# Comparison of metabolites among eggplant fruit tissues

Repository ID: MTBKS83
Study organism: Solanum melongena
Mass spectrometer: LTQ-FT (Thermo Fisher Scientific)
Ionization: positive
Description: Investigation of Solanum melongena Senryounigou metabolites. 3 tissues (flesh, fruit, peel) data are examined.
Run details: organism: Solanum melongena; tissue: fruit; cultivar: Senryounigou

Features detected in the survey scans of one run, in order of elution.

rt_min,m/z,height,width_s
7.57,377.032,5.9e2,41
7.57,1101.864,5.1e2,26
7.57,811.329,3.6e2,52
7.62,304.634,1.2e3,128
7.62,376.031,7.6e2,49
7.62,1103.676,7.2e2,49
7.62,405.202,6.4e2,64
7.67,376.019,1.3e3,20
7.67,608.272,5.3e2,44
7.72,1119.694,1.2e3,120
7.72,812.418,5.6e2,20
7.72,189.015,5.6e2,125
7.77,1141.620,4.2e2,18
7.81,436.343,4.7e2,32
7.91,1141.661,1.9e3,160
7.91,1102.787,1.2e3,350
7.91,625.303,4.5e2,18
7.96,609.255,3.1e3,655
7.96,379.039,1.8e3,273
7.96,378.016,1.2e3,26
7.96,235.177,1.1e3,44
7.96,611.288,6.2e2,35
7.96,378.050,5.9e2,44
7.96,379.047,3.8e2,52
8.01,376.019,1.2e3,44
8.01,1120.697,5.3e2,56
8.06,1147.761,9.3e2,50
8.06,198.185,5.3e2,38
8.11,1119.641,4.0e2,17
8.11,1141.747,3.4e2,17
8.11,540.592,3.3e2,20
8.16,380.042,5.0e2,91
8.16,1103.788,4.1e2,102
8.16,1103.580,3.8e2,53
8.16,189.012,3.0e2,38
8.20,1139.743,8.3e2,166
8.25,1123.698,7.0e2,15
8.30,810.805,3.5e2,32
8.35,1118.858,5.8e2,70
8.35,607.263,3.8e2,26
8.40,540.948,8.0e2,18
8.40,249.206,5.8e2,30
8.40,1124.691,5.7e2,36
8.40,626.282,5.1e2,15
8.40,811.876,4.5e2,50
8.40,378.009,3.1e2,21
8.45,1103.621,6.4e2,55
8.50,378.016,1.0e3,21
8.50,380.027,5.6e2,87
8.50,550.828,4.4e2,80
8.55,551.330,6.0e2,81
8.55,391.296,5.4e2,37
8.55,391.274,4.6e2,79
8.60,378.029,7.3e2,136
8.65,609.268,1.1e3,24
8.65,324.207,8.4e2,85
8.65,376.019,7.9e2,12
8.65,377.031,4.9e2,40
8.65,1121.737,3.5e2,27
8.70,378.015,1.2e3,12
8.70,611.287,9.0e2,99
8.70,540.593,3.1e2,46
8.75,810.850,8.9e2,259
8.75,810.508,3.2e2,12
8.80,379.044,4.0e2,43
8.80,188.018,3.2e2,12
8.85,391.285,1.7e3,28
8.85,376.019,1.1e3,12
8.85,1102.825,3.6e2,24
8.90,304.648,3.4e2,78
8.95,540.613,1.4e3,64
8.95,810.827,1.0e3,164
9.00,405.197,9.5e2,152
9.00,625.262,3.3e2,18
9.05,1120.732,1.6e3,452
9.05,188.017,6.7e2,81
9.05,625.291,5.6e2,94
9.05,1361.265,5.0e2,31
9.05,608.775,4.7e2,19
9.05,811.875,3.7e2,31
9.11,405.203,6.7e2,61
9.11,1140.568,5.9e2,157
9.16,810.809,5.3e2,28
9.16,810.985,4.7e2,64
9.16,1103.541,3.3e2,46
9.16,1141.607,3.3e2,31
9.21,1142.665,5.3e2,37
9.21,811.947,4.0e2,37
9.21,379.030,3.9e2,21
9.21,610.323,3.4e2,40
9.31,607.266,5.6e2,31
9.31,266.233,5.1e2,43
9.36,608.274,6.4e2,130
9.36,198.185,5.7e2,57
9.36,1119.553,4.0e2,33
9.42,609.308,1.7e3,487
9.42,1124.682,8.2e2,15
9.42,1123.706,4.0e2,24
9.42,610.212,3.1e2,24
9.42,551.832,3.0e2,31
9.42,376.013,3.0e2,21
9.42,378.056,2.9e2,27
9.42,376.058,2.3e2,18
9.47,1119.780,7.5e2,27
9.47,1101.508,3.5e2,39
9.51,541.282,9.2e2,64
9.51,608.774,3.4e2,21
9.57,1118.856,5.4e2,61
9.57,377.043,4.7e2,48
9.57,309.998,4.4e2,12
9.62,249.206,8.9e2,48
9.62,1101.863,4.3e2,30
9.67,811.329,4.1e2,15
9.72,204.087,5.3e2,36
9.72,1120.695,4.4e2,111
9.77,551.854,1.7e3,165
9.77,1118.773,1.2e3,186
9.77,1101.824,6.7e2,201
9.77,377.031,4.0e2,48
9.82,810.395,1.2e3,45
9.82,304.641,9.1e2,39
9.82,550.829,7.9e2,30
9.82,551.866,4.7e2,24
9.82,379.031,4.0e2,54
9.86,551.374,5.7e2,133
9.86,380.013,3.8e2,81
9.96,304.648,3.2e2,36
9.96,1103.539,3.1e2,24
10.01,436.342,6.9e2,81
10.01,236.185,6.2e2,36
10.01,1148.766,5.2e2,30
10.06,1120.786,3.2e2,24
10.06,540.625,2.9e2,27
10.11,552.355,9.1e2,156
10.11,378.050,5.0e2,106
10.11,811.353,4.0e2,18
10.16,1118.690,1.6e3,292
10.16,378.016,1.2e3,78
10.16,1123.702,5.9e2,27
10.16,378.006,2.5e2,18
10.21,405.448,8.5e2,18
10.21,391.272,3.9e2,18
10.21,811.878,3.9e2,24
10.26,376.019,1.2e3,27
10.26,380.022,6.7e2,66
10.26,1103.678,6.4e2,24
10.26,1146.717,4.3e2,18
10.26,405.455,3.4e2,18
10.26,550.840,3.4e2,24
10.26,811.947,3.0e2,27
10.31,294.264,5.6e2,111
10.31,189.015,4.4e2,78
10.31,1121.731,3.2e2,33
10.36,551.352,2.4e3,224
10.36,198.185,6.0e2,78
10.36,405.203,5.9e2,135
10.36,810.987,5.2e2,60
10.36,1140.568,4.5e2,48
10.42,613.160,1.8e3,18
10.42,559.341,4.0e2,30
10.47,307.083,1.4e3,15
10.47,377.041,9.2e2,117
10.47,304.642,7.2e2,42
10.47,1494.645,7.0e2,42
10.47,266.232,6.7e2,78
10.47,612.208,5.1e2,36
10.47,377.032,4.1e2,33
10.51,551.340,4.8e2,72
10.61,1123.680,1.3e3,112
10.66,378.029,6.7e2,96
10.66,625.303,4.4e2,127
10.66,1140.558,4.2e2,36
10.72,1146.758,1.8e3,175
10.77,378.010,3.5e2,33
10.82,391.285,2.2e3,131
10.82,324.207,6.3e2,102
10.82,117.589,3.1e2,15
10.87,810.441,1.9e3,424
10.87,810.396,1.0e3,24
10.87,818.415,7.3e2,51
10.87,380.022,6.4e2,51
10.87,1103.790,4.9e2,110
10.87,1146.719,4.8e2,27
10.87,1101.863,4.5e2,45
10.87,188.017,4.2e2,39
10.92,236.180,3.2e2,30
10.92,380.012,2.9e2,24
10.97,1118.775,1.3e3,119
11.02,1118.551,7.9e2,39
11.02,1102.537,6.9e2,148
11.02,551.832,4.0e2,81
11.02,1124.661,3.7e2,30
11.02,391.269,3.3e2,27
11.07,755.063,5.9e2,18
11.07,625.249,5.4e2,250
11.07,1142.659,5.1e2,27
11.07,235.186,4.7e2,21
11.07,304.643,4.3e2,24
11.12,607.268,6.8e2,27
11.12,608.273,6.4e2,45
11.17,1118.637,8.9e2,303
11.17,1124.701,7.0e2,87
11.17,812.421,5.2e2,15
11.17,379.045,5.0e2,29
11.22,235.184,9.4e2,42
11.22,811.352,4.9e2,60
11.26,378.016,1.3e3,70
11.26,1119.781,8.8e2,60
11.26,1124.678,8.5e2,51
11.26,377.041,8.3e2,41
11.26,391.291,6.3e2,84
11.26,470.358,6.3e2,45
11.31,436.342,9.6e2,26
11.31,376.032,8.4e2,223
11.31,235.178,7.8e2,20
11.31,551.340,4.6e2,23
11.31,376.053,4.4e2,175
11.31,382.030,3.8e2,29
11.36,540.593,2.9e2,29
11.41,810.395,1.1e3,28
11.51,304.634,1.2e3,136
11.51,609.321,5.9e2,28
11.55,522.379,1.6e3,11
11.55,609.242,9.4e2,292
11.55,610.311,7.2e2,50
11.55,1140.618,6.7e2,34
11.60,1232.798,2.9e3,14
11.60,609.228,1.2e3,121
11.60,338.254,1.1e3,17
11.60,173.127,7.8e2,34
11.60,625.292,7.2e2,58
11.60,1119.642,6.6e2,97
11.60,810.987,5.2e2,30
11.60,1103.618,4.1e2,19
11.64,1102.748,1.4e3,199
11.64,610.259,1.2e3,303
11.64,811.876,8.6e2,22
11.64,304.642,6.3e2,22
11.64,391.273,5.9e2,138
11.64,625.262,5.0e2,43
11.69,609.296,2.7e3,678
11.69,1101.783,1.7e3,367
11.69,380.022,7.0e2,34
11.74,391.285,1.9e3,17
11.74,1101.613,1.7e3,163
11.74,188.017,5.3e2,34
11.78,1139.565,1.1e3,25
11.78,182.079,7.5e2,11
11.78,625.249,5.4e2,37
11.88,1124.692,7.5e2,19
11.92,189.015,5.1e2,22
11.97,1233.800,1.8e3,14
11.97,173.128,1.7e3,17
11.97,378.016,1.3e3,45
11.97,376.019,1.2e3,37
11.97,811.389,6.6e2,50
11.97,811.350,5.4e2,36
12.02,810.371,2.2e3,640
12.02,380.301,1.6e3,17
12.02,1104.710,1.1e3,135
12.02,1102.579,8.6e2,74
12.02,610.233,6.3e2,310
12.02,1140.569,5.7e2,28
12.06,469.354,1.6e3,170
12.06,538.128,1.6e3,22
12.06,377.043,8.7e2,56
12.06,382.029,6.3e2,17
12.06,811.465,6.2e2,187
12.11,1103.610,4.9e2,35
12.15,235.176,9.4e2,73
12.20,391.285,2.3e3,104
12.20,1123.699,7.6e2,45
12.20,378.050,5.3e2,49
12.20,1119.599,4.3e2,70
12.25,1140.744,5.7e2,32
12.25,608.273,5.6e2,29
12.25,538.119,3.3e2,17
12.30,540.614,1.2e3,23
12.30,198.185,5.4e2,14
12.30,625.248,4.3e2,44
12.30,610.212,4.3e2,23
12.35,810.483,7.6e2,112
12.35,610.246,5.3e2,104
12.39,610.323,5.1e2,43
12.39,1118.550,4.8e2,26
12.39,559.342,3.4e2,20
12.39,189.016,3.1e2,14
12.44,1118.813,1.2e3,151
12.44,1119.778,8.2e2,72
12.44,1494.632,7.0e2,35
12.44,1124.699,6.4e2,23
12.44,117.589,4.6e2,20
12.44,266.234,4.0e2,14
12.44,391.276,2.7e2,17
12.49,551.854,1.6e3,86
12.54,1147.761,1.0e3,93
12.54,377.041,9.3e2,23
12.64,538.107,1.1e3,9
12.64,304.641,8.2e2,38
12.64,405.197,8.2e2,49
12.64,470.358,5.2e2,29
12.64,1123.596,4.0e2,38
12.68,637.225,1.4e3,18
12.68,810.394,1.3e3,61
12.68,810.309,2.9e2,23
12.73,811.330,6.4e2,41
12.73,1118.854,4.5e2,26
12.73,550.828,4.2e2,23
12.73,810.505,3.4e2,26
12.78,1124.680,8.1e2,88
12.78,376.032,7.7e2,12
12.78,1118.928,3.0e2,23
12.83,812.419,6.9e2,35
12.83,249.206,5.3e2,26
12.88,391.295,6.3e2,79
12.93,224.186,5.0e2,26
12.98,376.019,9.3e2,12
13.03,810.894,7.9e2,15
13.03,266.232,7.3e2,58
13.08,458.119,1.7e3,9
13.08,610.269,3.4e2,24
13.12,324.207,7.1e2,29
13.12,1118.597,5.0e2,89
13.18,392.288,4.6e2,64
13.22,540.947,1.8e3,82
13.22,675.182,1.2e3,12
13.22,1119.694,1.1e3,273
13.22,1140.704,6.8e2,87
13.22,405.453,4.8e2,24
13.27,568.138,1.3e3,21
13.27,1118.772,1.1e3,38
13.27,378.056,5.0e2,21
13.27,189.015,4.4e2,41
13.27,1124.710,4.3e2,24
13.27,378.009,4.1e2,35
13.27,1103.630,4.0e2,21
13.32,379.029,5.5e2,50
13.32,625.249,4.2e2,32
13.37,631.199,2.3e3,18
13.37,609.321,5.8e2,113
13.42,469.354,1.6e3,85
13.42,1101.823,5.8e2,90
13.42,266.228,3.4e2,24
13.47,378.016,1.1e3,92
13.47,1119.782,8.1e2,23
13.47,811.466,7.2e2,38
13.47,391.275,3.5e2,38
13.52,376.019,1.2e3,41
13.52,810.393,9.7e2,29
13.57,1140.569,4.8e2,34
13.61,1103.753,6.1e2,66
13.61,810.987,5.0e2,46
13.61,811.351,3.9e2,73
13.66,391.286,1.6e3,35
13.66,1139.572,4.1e2,11
13.71,266.232,7.9e2,43
13.71,380.012,4.1e2,17
13.75,1140.618,5.6e2,39
13.80,198.185,8.2e2,58
13.80,610.245,5.0e2,33
13.85,166.085,1.1e3,48
13.85,1119.645,4.5e2,44
13.90,389.159,1.8e3,11
13.90,389.162,1.1e3,14
13.90,469.354,1.1e3,58
13.90,236.184,9.3e2,25
13.90,626.278,5.7e2,23
13.94,376.018,1.3e3,19
13.94,166.086,1.2e3,39
13.94,470.359,7.7e2,25
13.94,1123.706,6.4e2,16
13.94,224.186,4.5e2,19
13.99,603.194,1.1e3,11
13.99,377.042,1.0e3,41
13.99,381.036,9.7e2,87
14.03,556.364,1.7e3,10
14.03,1266.783,1.6e3,13
14.03,379.031,7.9e2,30
14.03,207.114,7.5e2,16
14.03,391.291,7.4e2,174
14.03,378.050,5.6e2,108
14.03,625.249,4.8e2,41
14.07,723.178,2.1e3,16
14.07,1118.775,1.0e3,60
14.07,1141.664,1.0e3,27
14.07,380.038,9.6e2,446
14.12,377.031,4.8e2,27
14.16,758.216,1.8e3,11
14.16,811.462,6.7e2,25
14.21,705.166,2.1e3,17
14.21,463.135,1.6e3,14
14.21,324.207,6.9e2,28
14.30,541.282,1.0e3,25
14.30,1139.564,5.9e2,35
14.30,551.331,4.5e2,17
14.30,810.306,3.9e2,14
14.40,220.118,3.4e3,11
14.40,610.313,4.1e2,17
14.44,645.315,2.5e3,19
14.44,376.032,1.0e3,97
